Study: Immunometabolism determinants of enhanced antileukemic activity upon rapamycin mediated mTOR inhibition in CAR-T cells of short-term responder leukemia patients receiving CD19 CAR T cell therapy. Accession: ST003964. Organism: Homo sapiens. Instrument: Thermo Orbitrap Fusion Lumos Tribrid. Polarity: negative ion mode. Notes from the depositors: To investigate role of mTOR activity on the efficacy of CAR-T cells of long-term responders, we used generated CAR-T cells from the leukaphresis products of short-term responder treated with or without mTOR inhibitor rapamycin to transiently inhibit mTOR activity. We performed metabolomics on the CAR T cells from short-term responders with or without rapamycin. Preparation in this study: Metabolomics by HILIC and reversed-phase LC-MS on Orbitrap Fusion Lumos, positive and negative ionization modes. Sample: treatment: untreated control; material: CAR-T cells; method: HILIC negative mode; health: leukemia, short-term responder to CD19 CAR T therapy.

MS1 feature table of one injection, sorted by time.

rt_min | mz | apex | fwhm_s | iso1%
12.33 | 236.1054 | 7.0e4 | 42 | -
12.33 | 302.0047 | 5.4e4 | 6 | -
12.34 | 154.9474 | 4.9e5 | 6 | -
12.34 | 253.0500 | 2.8e5 | 4 | -
12.34 | 131.0350 | 2.6e5 | 10 | -
12.34 | 265.0976 | 1.5e5 | 4 | -
12.34 | 178.9727 | 1.4e5 | 19 | -
12.34 | 221.0714 | 1.4e5 | 4 | -
12.34 | 193.0354 | 1.1e5 | 6 | -
12.34 | 275.0319 | 7.8e4 | 3 | -
12.34 | 294.1793 | 6.7e4 | 25 | -
12.34 | 221.1547 | 6.4e4 | 85 | -
12.34 | 268.9421 | 5.1e4 | 28 | -
12.35 | 206.0731 | 1.8e5 | 3 | -
12.35 | 267.0723 | 6.5e4 | 5 | -
12.35 | 133.0143 | 2.9e5 | 12 | -
12.35 | 320.0113 | 1.2e5 | 2 | -
12.36 | 250.0310 | 4.6e5 | 2 | -
12.36 | 94.9808 | 4.1e5 | 8 | -
12.36 | 228.0490 | 3.8e5 | 3 | -
12.36 | 171.0663 | 3.7e5 | 13 | 10
12.36 | 114.0276 | 2.6e5 | 2 | -
12.36 | 492.0641 | 2.3e5 | 2 | -
12.36 | 244.0146 | 2.0e5 | 3 | -
12.36 | 515.0914 | 1.9e5 | 2 | -
12.36 | 127.0765 | 8.0e4 | 14 | -
12.36 | 369.0219 | 7.0e4 | 3 | -
12.36 | 261.9867 | 6.8e4 | 3 | -
12.36 | 145.0144 | 5.3e4 | 18 | -
12.36 | 175.0249 | 4.8e4 | 17 | -
12.36 | 189.0405 | 4.7e4 | 15 | -
12.37 | 359.0452 | 4.5e5 | 2 | -
12.37 | 315.0054 | 3.3e5 | 3 | -
12.37 | 331.0461 | 2.0e5 | 3 | -
12.37 | 353.0280 | 1.9e5 | 2 | -
12.37 | 103.0038 | 1.3e5 | 91 | -
12.37 | 88.9881 | 1.1e5 | 12 | -
12.37 | 371.0008 | 1.0e5 | 2 | -
12.37 | 79.9574 | 8.4e4 | 9 | -
12.37 | 254.9841 | 4.7e4 | 2 | -
12.38 | 287.9866 | 4.3e5 | 3 | -
12.38 | 133.0143 | 3.3e5 | 7 | -
12.38 | 101.0245 | 3.1e5 | 6 | -
12.38 | 129.0194 | 2.0e5 | 5 | -
12.38 | 349.0189 | 1.4e5 | 3 | -
12.38 | 435.0399 | 1.3e5 | 2 | -
12.38 | 442.9876 | 1.3e5 | 8 | -
12.38 | 191.0091 | 1.1e5 | 5 | -
12.38 | 407.9457 | 9.9e4 | 2 | -
12.38 | 183.9708 | 5.5e4 | 2 | -
12.39 | 114.0277 | 4.9e5 | 2 | 6
12.39 | 336.8875 | 4.3e5 | 4 | -
12.39 | 113.0214 | 3.6e5 | 9 | -
12.39 | 385.9638 | 3.0e5 | 2 | -
12.39 | 328.0587 | 2.8e5 | 3 | 11
12.39 | 363.9820 | 2.2e5 | 2 | -
12.39 | 147.0430 | 1.6e5 | 4 | -
12.39 | 426.0359 | 1.5e5 | 4 | -
12.39 | 85.0296 | 1.2e5 | 58 | -
12.39 | 456.8464 | 9.3e4 | 2 | -
12.39 | 313.0444 | 7.9e4 | 4 | -
12.39 | 281.9697 | 7.6e4 | 3 | -
12.39 | 448.0175 | 6.8e4 | 2 | -
12.39 | 356.8616 | 6.8e4 | 4 | -
12.39 | 379.9469 | 6.6e4 | 2 | -
12.39 | 299.9427 | 6.2e4 | 4 | -
12.39 | 276.8952 | 5.7e4 | 3 | -
12.40 | 421.0058 | 5.2e5 | 4 | 13
12.40 | 318.8769 | 7.8e4 | 4 | -
12.40 | 259.0225 | 6.2e4 | 4 | -
12.41 | 272.0889 | 1.4e5 | 4 | -
12.42 | 114.0277 | 5.5e5 | 4 | 5
12.42 | 404.0536 | 3.2e5 | 5 | 13
12.42 | 96.9606 | 2.8e5 | 5 | -
12.42 | 85.0044 | 2.5e5 | 11 | -
12.42 | 444.0332 | 2.0e5 | 5 | 10
12.42 | 445.0170 | 1.5e5 | 4 | -
12.42 | 112.0152 | 1.4e5 | 7 | -
12.42 | 176.9431 | 9.5e4 | 26 | -
12.42 | 211.9966 | 9.4e4 | 4 | -
12.42 | 89.0213 | 7.8e4 | 30 | -
12.42 | 168.9813 | 6.7e4 | 4 | -
12.42 | 292.0248 | 5.0e4 | 2 | -
12.43 | 194.0387 | 5.6e5 | 58 | -
12.43 | 88.9881 | 3.5e5 | 13 | -
12.43 | 326.9891 | 2.3e5 | 5 | -
12.43 | 173.0093 | 2.0e5 | 9 | -
12.43 | 159.9654 | 1.2e5 | 5 | -
12.43 | 112.0123 | 6.1e4 | 31 | -
12.43 | 138.9803 | 4.9e4 | 19 | -
12.43 | 176.0282 | 4.7e4 | 6 | -
12.44 | 210.9625 | 3.4e5 | 13 | -
12.45 | 158.9255 | 4.4e5 | 16 | -
12.45 | 488.8777 | 2.8e5 | 11 | -
12.45 | 80.9633 | 1.5e5 | 14 | -
12.45 | 186.9651 | 1.5e5 | 11 | -
12.45 | 197.8950 | 1.0e5 | 15 | -
12.45 | 97.9738 | 1.0e5 | 14 | -
12.45 | 298.8586 | 7.3e4 | 10 | -
12.47 | 278.9497 | 6.0e5 | 17 | 4
